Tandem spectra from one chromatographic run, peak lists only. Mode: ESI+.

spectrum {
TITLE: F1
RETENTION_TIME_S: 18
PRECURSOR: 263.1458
mass/charge|height
90.056|12
104.108|12
132.077|100
133.080|4
}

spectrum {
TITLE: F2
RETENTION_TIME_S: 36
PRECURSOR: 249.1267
mass/charge|height
72.083|14
86.095|7
104.053|7
110.073|8
118.085|5
132.103|5
133.035|12
136.062|20
137.046|100
138.044|6
141.101|13
142.107|5
150.059|8
}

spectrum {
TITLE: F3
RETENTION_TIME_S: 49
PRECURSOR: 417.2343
mass/charge|height
70.067|12
84.045|4
86.097|19
87.099|5
127.087|18
129.105|4
153.102|11
155.081|10
171.112|89
172.116|10
175.125|4
183.148|100
184.152|12
199.109|57
201.122|7
211.144|30
219.133|15
220.130|4
312.192|18
316.186|24
317.184|6
417.238|11
}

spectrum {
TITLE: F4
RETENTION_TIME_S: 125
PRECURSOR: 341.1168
mass/charge|height
120.082|9
129.071|8
146.097|100
147.100|13
192.101|31
295.109|7
}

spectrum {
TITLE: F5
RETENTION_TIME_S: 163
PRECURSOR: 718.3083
mass/charge|height
84.083|5
129.102|89
130.109|4
209.095|9
213.085|6
214.091|7
226.119|43
244.129|42
245.127|8
339.166|6
344.119|4
357.177|13
362.137|62
363.144|5
454.223|7
490.229|8
569.252|5
570.250|4
700.293|5
701.292|5
718.306|100
}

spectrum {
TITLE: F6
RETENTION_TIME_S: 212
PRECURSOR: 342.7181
mass/charge|height
70.067|16
84.082|7
86.097|16
129.102|24
169.135|7
229.154|100
230.157|12
}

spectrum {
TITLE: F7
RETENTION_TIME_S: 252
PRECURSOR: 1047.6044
mass/charge|height
169.133|18
197.128|37
268.166|9
280.163|20
296.196|26
298.178|13
351.203|16
369.215|14
371.230|100
372.232|27
442.265|14
543.310|14
677.886|18
678.391|12
739.438|15
775.947|9
817.473|11
826.472|11
852.988|17
853.496|25
853.999|9
854.500|11
861.991|21
862.490|21
960.557|10
1009.586|9
1010.086|9
1047.607|64
}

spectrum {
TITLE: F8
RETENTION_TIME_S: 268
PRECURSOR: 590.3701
mass/charge|height
70.067|11
84.082|10
86.097|21
129.103|25
143.115|37
147.115|30
171.112|13
183.149|100
184.155|11
201.123|11
211.144|52
215.139|16
226.117|9
243.134|28
260.197|19
312.157|20
340.186|57
341.192|16
357.250|81
358.250|14
425.241|13
470.336|9
505.318|91
505.817|49
506.328|17
522.296|10
540.307|15
557.365|10
}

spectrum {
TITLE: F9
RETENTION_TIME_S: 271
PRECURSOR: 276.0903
mass/charge|height
84.047|5
98.063|6
100.040|5
110.062|4
112.021|6
114.054|4
130.031|8
131.009|4
137.048|6
146.079|7
156.066|62
174.060|9
184.044|6
184.096|100
185.102|10
202.055|15
203.057|5
232.065|4
}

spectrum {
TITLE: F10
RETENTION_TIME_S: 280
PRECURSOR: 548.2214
mass/charge|height
70.067|12
101.070|9
104.054|100
146.063|38
149.076|9
174.058|9
181.096|9
187.073|33
199.108|39
203.122|41
205.083|10
209.095|8
227.102|36
231.117|33
232.115|14
235.093|29
260.108|12
263.088|45
284.125|17
302.135|84
305.098|67
307.092|10
362.158|50
363.163|13
364.153|8
412.177|9
436.139|27
535.212|12
}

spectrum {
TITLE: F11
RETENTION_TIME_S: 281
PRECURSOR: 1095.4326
mass/charge|height
104.052|9
227.101|4
231.116|8
260.110|8
302.135|46
303.134|7
305.098|57
306.102|10
307.096|5
359.172|8
362.157|9
408.144|8
412.183|7
430.194|18
436.139|91
437.142|22
438.138|17
490.219|6
535.208|100
536.211|37
537.205|18
544.206|4
561.237|5
621.255|6
666.249|30
667.247|9
668.242|11
794.299|8
}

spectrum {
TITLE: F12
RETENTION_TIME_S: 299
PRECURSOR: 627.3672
mass/charge|height
129.099|7
143.118|18
171.115|11
184.072|9
200.138|5
213.088|5
314.148|5
539.255|6
542.014|8
560.024|7
623.026|5
624.035|100
624.361|7
625.036|12
}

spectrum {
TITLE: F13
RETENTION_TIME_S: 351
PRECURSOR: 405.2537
mass/charge|height
173.082|6
174.089|5
178.121|9
188.096|16
202.123|8
203.120|6
204.139|4
308.163|7
317.165|4
318.150|4
319.141|18
320.148|7
332.164|27
333.168|10
334.169|9
347.175|23
348.182|4
349.190|100
350.195|25
375.209|8
390.229|6
405.255|40
}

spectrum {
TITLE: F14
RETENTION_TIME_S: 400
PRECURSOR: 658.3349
mass/charge|height
158.081|9
176.092|5
220.037|11
385.274|100
386.277|30
}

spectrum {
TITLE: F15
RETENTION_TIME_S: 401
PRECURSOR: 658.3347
mass/charge|height
119.088|4
133.100|5
140.074|4
158.081|14
176.092|11
184.075|6
220.036|15
282.280|4
294.070|4
337.269|5
385.273|100
386.277|26
473.198|5
499.216|4
}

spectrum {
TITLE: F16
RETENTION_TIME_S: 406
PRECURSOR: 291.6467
mass/charge|height
86.097|19
91.056|5
98.985|5
104.106|21
111.985|5
112.991|7
125.000|65
131.005|7
136.932|13
139.030|7
149.008|6
154.943|13
162.947|11
163.015|5
166.063|10
172.952|11
180.958|21
181.026|12
184.073|100
185.076|7
190.962|13
198.968|29
210.969|6
216.977|26
217.987|5
228.978|9
240.100|27
258.042|5
}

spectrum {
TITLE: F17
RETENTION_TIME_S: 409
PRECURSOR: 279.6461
mass/charge|height
81.074|4
86.096|7
95.087|4
104.107|45
112.991|22
118.921|5
125.000|19
131.002|26
136.931|21
139.031|8
149.012|19
154.942|24
162.945|12
163.016|5
166.061|6
172.952|17
180.956|16
184.073|100
185.076|7
190.963|19
192.960|8
198.968|33
210.967|14
216.979|26
228.980|20
240.099|7
}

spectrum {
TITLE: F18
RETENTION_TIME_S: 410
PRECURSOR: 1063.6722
mass/charge|height
104.108|14
184.073|27
502.330|4
520.340|100
521.343|28
522.345|5
544.340|97
545.343|28
546.346|5
1063.672|29
}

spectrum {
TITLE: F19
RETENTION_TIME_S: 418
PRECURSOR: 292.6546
mass/charge|height
86.098|17
98.986|10
104.108|19
110.977|12
118.921|9
124.998|46
128.987|16
131.002|9
136.931|25
139.030|10
154.941|38
162.946|8
166.065|14
172.952|23
180.954|10
181.028|17
184.073|100
185.076|7
190.963|25
198.969|20
210.965|13
228.980|16
240.098|23
283.120|13
}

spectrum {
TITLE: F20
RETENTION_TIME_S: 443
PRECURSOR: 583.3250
mass/charge|height
98.984|12
109.102|5
155.010|100
156.013|4
184.073|51
267.269|9
317.064|7
341.305|42
342.307|8
}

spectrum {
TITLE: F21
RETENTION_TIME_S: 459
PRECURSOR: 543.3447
mass/charge|height
86.098|4
104.108|34
146.982|14
341.305|18
487.280|100
488.283|17
506.361|8
543.344|7
}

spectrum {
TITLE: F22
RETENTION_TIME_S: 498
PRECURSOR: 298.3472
mass/charge|height
109.105|2
256.267|11
298.347|100
}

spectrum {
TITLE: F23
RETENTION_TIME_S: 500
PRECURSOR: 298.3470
mass/charge|height
85.101|2
256.263|14
257.268|3
298.346|100
}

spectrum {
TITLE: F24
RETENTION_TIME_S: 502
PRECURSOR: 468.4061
mass/charge|height
85.031|14
184.074|6
409.325|6
466.384|5
466.534|100
468.404|53
}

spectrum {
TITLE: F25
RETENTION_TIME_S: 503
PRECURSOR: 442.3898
mass/charge|height
85.030|57
144.104|13
383.314|20
384.313|4
439.502|9
442.390|100
}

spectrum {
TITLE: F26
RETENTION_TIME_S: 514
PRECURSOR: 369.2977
mass/charge|height
311.295|17
312.299|4
369.298|100
}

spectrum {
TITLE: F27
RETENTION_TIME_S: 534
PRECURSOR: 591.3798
mass/charge|height
184.072|4
301.120|1
313.205|1
331.212|2
461.317|4
462.322|1
489.305|1
517.304|1
573.369|2
574.379|1
575.376|1
588.559|1
589.453|1
591.380|100
}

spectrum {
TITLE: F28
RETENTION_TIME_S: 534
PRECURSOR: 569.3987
mass/charge|height
102.037|6
109.105|6
117.073|5
120.044|6
131.062|6
131.089|12
132.047|13
137.131|6
146.979|7
149.074|100
151.070|7
159.058|6
184.074|17
261.125|21
291.268|11
317.251|17
320.291|16
321.298|9
331.303|6
345.280|8
362.305|43
363.309|14
439.335|54
440.343|20
551.383|38
551.516|6
552.388|10
567.365|6
}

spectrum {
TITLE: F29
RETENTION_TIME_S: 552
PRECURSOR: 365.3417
mass/charge|height
109.103|11
125.001|15
184.073|100
185.079|7
208.206|73
209.208|12
236.237|6
}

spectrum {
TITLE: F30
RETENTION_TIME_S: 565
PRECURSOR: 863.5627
mass/charge|height
184.073|47
341.305|4
603.535|100
604.538|45
605.544|11
}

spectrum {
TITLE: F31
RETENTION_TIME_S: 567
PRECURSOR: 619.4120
mass/charge|height
331.953|4
351.960|4
353.953|3
393.972|9
413.978|6
415.972|7
455.988|8
457.985|3
475.993|11
477.991|17
489.352|3
540.006|53
541.009|4
558.015|19
619.411|100
}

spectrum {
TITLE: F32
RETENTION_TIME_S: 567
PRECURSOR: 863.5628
mass/charge|height
184.073|46
263.236|4
341.305|4
603.535|100
604.540|48
605.542|12
}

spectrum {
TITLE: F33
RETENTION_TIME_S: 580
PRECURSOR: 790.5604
mass/charge|height
184.073|100
185.077|7
603.535|24
604.538|11
}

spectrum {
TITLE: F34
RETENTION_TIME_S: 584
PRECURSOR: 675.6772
mass/charge|height
114.092|4
149.132|5
184.073|54
303.304|12
321.314|23
322.318|6
338.342|100
339.345|24
}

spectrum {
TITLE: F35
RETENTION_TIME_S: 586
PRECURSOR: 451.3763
mass/charge|height
451.375|100
}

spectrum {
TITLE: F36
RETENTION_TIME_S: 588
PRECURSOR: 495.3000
mass/charge|height
184.072|1
242.284|1
270.313|1
362.193|1
363.192|1
492.555|1
495.300|100
}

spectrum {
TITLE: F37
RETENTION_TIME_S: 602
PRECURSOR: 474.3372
mass/charge|height
179.141|4
268.169|16
269.171|4
338.216|5
340.325|5
418.273|28
419.276|9
456.326|10
457.323|7
474.336|100
}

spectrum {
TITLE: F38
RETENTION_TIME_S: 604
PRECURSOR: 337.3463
mass/charge|height
83.088|25
85.103|24
95.088|100
97.103|36
109.100|45
111.118|21
123.119|24
184.172|25
319.336|18
337.349|90
}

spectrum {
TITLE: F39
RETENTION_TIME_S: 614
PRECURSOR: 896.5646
mass/charge|height
158.082|5
172.097|4
176.092|9
184.074|21
220.037|8
337.273|20
338.275|4
599.503|9
623.504|100
624.508|51
625.511|12
842.537|7
}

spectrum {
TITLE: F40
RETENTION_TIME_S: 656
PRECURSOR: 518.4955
mass/charge|height
250.252|10
262.253|100
263.256|17
264.264|6
265.273|5
280.262|13
281.267|6
}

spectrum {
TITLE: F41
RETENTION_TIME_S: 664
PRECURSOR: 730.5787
mass/charge|height
184.073|22
252.267|8
264.269|100
265.273|22
282.279|14
284.295|5
306.281|5
385.273|5
530.534|12
548.541|27
549.545|10
589.557|56
590.560|25
591.563|7
710.593|15
711.597|10
727.524|4
}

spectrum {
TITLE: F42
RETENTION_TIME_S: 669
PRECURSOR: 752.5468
mass/charge|height
120.967|9
145.997|5
146.983|4
164.008|20
184.073|100
185.078|9
203.180|7
262.254|15
325.273|11
361.271|10
362.276|9
447.288|5
495.295|7
497.305|12
589.556|19
590.560|7
611.508|33
612.513|16
709.518|41
710.518|28
750.512|5
752.549|80
}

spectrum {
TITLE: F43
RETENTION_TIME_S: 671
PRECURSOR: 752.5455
mass/charge|height
120.967|17
145.996|4
146.981|5
164.009|21
184.073|100
251.237|5
325.272|14
326.277|4
361.277|15
362.282|9
388.263|4
447.287|5
589.560|20
590.556|10
611.506|34
612.509|15
695.459|6
709.516|47
710.517|16
713.448|5
750.547|5
752.555|55
}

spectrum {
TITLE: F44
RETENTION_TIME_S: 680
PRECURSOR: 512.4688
mass/charge|height
85.030|28
144.103|6
240.265|1
256.263|7
257.265|3
274.276|2
283.262|9
453.391|9
454.393|4
492.551|10
493.552|3
509.448|1
509.583|26
510.444|2
510.482|2
510.563|31
512.469|100
}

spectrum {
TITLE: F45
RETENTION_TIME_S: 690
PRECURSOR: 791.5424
mass/charge|height
184.074|20
646.490|4
647.493|7
649.520|100
650.521|38
651.525|10
788.512|6
}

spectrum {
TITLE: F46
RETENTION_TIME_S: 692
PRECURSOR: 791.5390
mass/charge|height
184.073|13
339.288|5
649.519|100
650.523|46
651.525|10
}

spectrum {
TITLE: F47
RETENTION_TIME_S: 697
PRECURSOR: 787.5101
mass/charge|height
120.966|4
164.008|12
184.073|33
265.254|4
339.289|4
623.503|6
645.486|20
646.490|8
649.519|100
650.523|37
651.526|6
743.462|11
744.467|5
787.509|8
}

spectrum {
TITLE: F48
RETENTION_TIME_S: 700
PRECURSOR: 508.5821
mass/charge|height
506.566|5
508.581|100
}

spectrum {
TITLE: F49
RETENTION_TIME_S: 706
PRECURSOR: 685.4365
mass/charge|height
609.400|1
685.436|100
}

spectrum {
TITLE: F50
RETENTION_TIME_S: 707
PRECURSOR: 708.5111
mass/charge|height
439.201|11
495.266|64
496.268|20
551.329|89
552.332|35
553.335|8
607.392|100
608.395|46
609.398|9
663.453|97
664.457|49
665.460|10
708.511|5
}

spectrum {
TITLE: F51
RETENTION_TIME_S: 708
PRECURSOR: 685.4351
mass/charge|height
609.400|1
685.436|100
}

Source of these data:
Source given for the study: food metagenome
Mass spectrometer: maXis
Material: adult mouse; meat
Method: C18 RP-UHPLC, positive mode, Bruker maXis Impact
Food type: Mouse
Extract: ethanol
Setting: food
Dataset: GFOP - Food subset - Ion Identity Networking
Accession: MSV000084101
